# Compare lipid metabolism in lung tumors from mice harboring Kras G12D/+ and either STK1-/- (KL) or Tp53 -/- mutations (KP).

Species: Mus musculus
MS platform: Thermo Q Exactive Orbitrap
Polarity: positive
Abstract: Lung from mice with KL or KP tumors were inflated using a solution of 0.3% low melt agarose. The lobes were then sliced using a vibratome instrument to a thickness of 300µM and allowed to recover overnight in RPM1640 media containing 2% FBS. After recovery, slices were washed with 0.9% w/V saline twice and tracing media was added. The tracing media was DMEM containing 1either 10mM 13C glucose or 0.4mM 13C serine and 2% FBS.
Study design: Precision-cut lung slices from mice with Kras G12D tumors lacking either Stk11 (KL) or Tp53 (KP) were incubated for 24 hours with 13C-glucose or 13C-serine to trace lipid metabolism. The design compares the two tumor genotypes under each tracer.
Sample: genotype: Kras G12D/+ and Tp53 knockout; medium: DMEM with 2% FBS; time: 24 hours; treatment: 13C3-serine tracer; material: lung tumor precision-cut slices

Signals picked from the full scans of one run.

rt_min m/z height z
16.96 580.529 2.5e6 1
16.96 692.691 2.5e6 1
16.96 675.685 1.8e6 -
16.96 578.523 1.3e6 -
16.96 921.823 9.9e5 -
16.96 575.503 3.9e6 1
16.96 899.730 2.5e6 1
16.96 578.513 2.5e6 1
16.96 923.710 2.4e6 -
16.96 857.762 1.6e6 -
16.97 882.812 5.3e6 -
16.97 895.715 5.2e6 -
16.97 1737.497 1.3e6 -
16.97 885.759 1.2e6 -
16.98 1740.508 2.6e6 1
16.98 1403.997 6.9e5 -
16.99 858.764 1.0e6 1
17.00 924.713 1.6e6 -
17.02 918.815 9.3e5 -
17.02 760.644 9.3e5 -
17.02 861.772 8.9e5 -
17.02 1744.522 6.6e5 -
17.03 916.810 2.4e6 -
17.03 891.802 1.3e6 -
17.03 1405.000 7.4e5 -
17.04 847.808 8.3e5 -
17.05 846.804 7.6e5 -
17.05 723.669 6.8e5 -
17.06 896.719 3.1e6 -
17.06 647.503 2.5e6 1
17.06 832.739 2.2e6 1
17.06 721.660 1.8e6 -
17.06 962.817 7.6e5 -
17.07 937.806 1.7e6 -
17.08 842.788 9.6e5 -
17.08 841.725 6.4e5 -
17.08 848.810 6.4e5 -
17.09 910.735 2.4e6 1
17.09 888.792 1.1e6 -
17.11 886.785 6.1e6 -
17.11 889.795 5.3e6 1
17.11 736.645 2.2e6 1
17.11 722.665 1.6e6 -
17.11 800.682 1.4e6 1
17.12 909.731 3.4e6 -
17.12 701.623 9.3e5 1
17.12 885.731 9.1e5 -
17.13 518.369 8.2e5 -
17.15 1447.039 1.3e6 1
17.15 1431.016 9.8e5 -
17.15 1029.850 8.2e5 -
17.16 911.790 4.9e6 -
17.16 887.789 3.5e6 -
17.16 688.603 3.1e6 1
17.16 1024.833 2.6e6 -
17.16 799.678 2.4e6 -
17.16 820.730 1.4e6 -
17.16 523.472 1.2e6 -
17.16 549.488 1.0e6 -
17.16 981.841 7.8e5 -
17.16 1451.994 7.7e5 -
17.16 521.456 6.4e5 1
17.17 723.605 2.4e6 1
17.17 1430.012 1.3e6 -
17.17 884.788 1.2e6 -
17.18 531.514 6.4e5 -
17.19 1004.865 1.8e6 -
17.19 1026.839 9.5e5 -
17.19 548.540 8.7e5 -
17.19 1432.019 6.8e5 -
17.19 1523.070 6.5e5 -
17.19 1449.046 6.5e5 -
17.20 819.727 5.6e6 -
17.20 855.764 1.2e6 -
17.20 945.732 1.2e6 -
17.20 1452.998 6.4e5 -
17.21 883.785 2.3e6 -
17.21 1007.875 1.8e6 1
17.22 1005.868 1.1e6 -
17.22 940.854 8.3e5 -
17.22 598.577 6.6e5 -
17.23 939.812 1.9e6 -
17.23 982.782 1.5e6 1
17.23 915.802 2.7e6 -
17.23 806.760 2.4e6 1
17.23 980.837 2.1e6 -
17.23 1025.836 1.8e6 -
17.23 938.814 9.8e5 -
17.23 1003.773 8.0e5 1
17.24 1002.830 3.5e6 1
17.24 936.802 2.5e6 -
17.24 889.669 1.8e6 1
17.24 1027.843 1.6e6 -
17.24 986.793 6.7e5 -
17.24 1068.350 6.7e5 -
17.26 949.726 6.1e6 1
17.27 999.821 6.1e6 -
17.27 854.760 2.0e6 -
17.27 965.699 1.5e6 1
17.27 937.872 9.0e5 -
17.27 934.835 7.9e5 -
17.27 915.684 7.6e5 -
17.30 815.700 6.2e5 -
17.30 660.614 8.5e5 -
17.31 899.710 2.9e6 1
17.33 957.821 8.2e5 -
17.33 706.650 7.2e5 -
17.34 1001.827 5.4e6 -
17.34 1012.927 1.1e6 -
17.34 1044.802 7.3e5 -
17.34 519.514 6.8e5 -
17.35 936.868 1.3e6 -
17.37 938.846 1.1e6 -
17.37 980.807 9.8e5 -
17.37 786.660 6.9e5 1
17.37 603.535 1.6e6 1
17.37 856.741 9.6e5 -
17.37 1648.447 8.1e5 -
17.38 932.855 3.8e6 -
17.38 862.822 3.4e6 1
17.38 970.734 2.2e6 -
17.38 722.666 1.2e6 -
17.38 997.795 1.1e6 -
17.38 563.540 8.3e5 -
17.39 969.832 8.4e5 -
17.41 969.731 2.9e6 -
17.41 1474.057 9.6e5 -
17.42 933.771 4.9e6 -
17.42 935.865 3.3e6 -
17.42 912.838 2.2e6 1
17.42 945.732 1.7e6 1
17.43 1456.027 8.9e5 1
17.44 1424.392 2.7e6 -
17.44 958.776 1.4e6 -
17.44 990.824 1.4e6 1
17.44 999.740 1.4e6 1
17.44 972.741 1.3e6 1
17.44 971.737 9.5e5 -
17.44 836.676 8.2e5 1
17.45 768.744 7.8e5 1
17.45 993.833 6.6e5 -
17.45 1478.009 6.3e5 1
17.48 748.681 7.9e5 -
17.49 1425.392 3.6e6 1
17.49 1473.054 9.7e5 -
17.50 862.787 6.5e6 -
17.50 937.843 2.1e6 -
17.50 867.803 1.4e6 -
17.51 864.793 1.5e6 -
17.51 984.898 8.1e5 -
17.51 915.848 7.7e5 -
17.51 1013.930 7.5e5 -
17.51 914.844 7.3e5 -
17.51 782.723 8.7e5 -
17.52 724.718 6.5e5 1
17.53 865.796 6.5e6 1
17.53 980.776 1.3e6 -
17.53 1723.467 8.4e5 -
17.53 864.829 7.3e5 1
17.53 736.645 7.3e5 -
17.54 863.790 4.2e6 -
17.54 694.707 3.4e6 1
17.54 936.839 2.5e6 -
17.54 875.711 2.0e6 -
17.54 762.661 1.6e6 1
17.54 1006.878 1.0e6 -
17.54 858.782 1.0e6 1
17.54 904.747 8.9e5 -
17.54 783.727 7.3e5 -
17.54 585.524 6.3e5 -
17.55 907.794 7.6e5 -
17.57 1028.847 9.8e5 -
17.57 738.734 1.5e6 1
17.57 824.771 9.3e5 1
17.58 1724.466 6.3e5 1
17.59 857.779 2.9e6 -
17.59 827.781 8.7e5 1
17.59 675.678 6.4e5 -
17.62 932.797 6.1e6 -
17.62 886.824 3.5e6 -
17.62 1000.829 3.1e6 -
17.62 934.804 2.2e6 1
17.62 907.825 7.5e5 -
17.62 959.785 6.8e5 -
17.62 981.780 6.4e5 -
17.63 882.782 5.1e6 -
17.63 925.727 4.7e6 1
17.63 955.834 3.2e6 -
17.63 979.773 1.7e6 -
17.63 624.507 1.1e6 -
17.63 937.753 7.7e5 -
17.63 913.767 7.2e5 1
17.64 1004.844 7.4e5 -
17.64 941.699 1.1e6 1
17.65 933.801 5.1e6 -
17.65 856.776 4.5e6 -
17.65 623.503 2.2e6 -
17.65 956.837 1.4e6 -
17.65 847.749 9.3e5 1
17.65 858.755 8.3e5 -
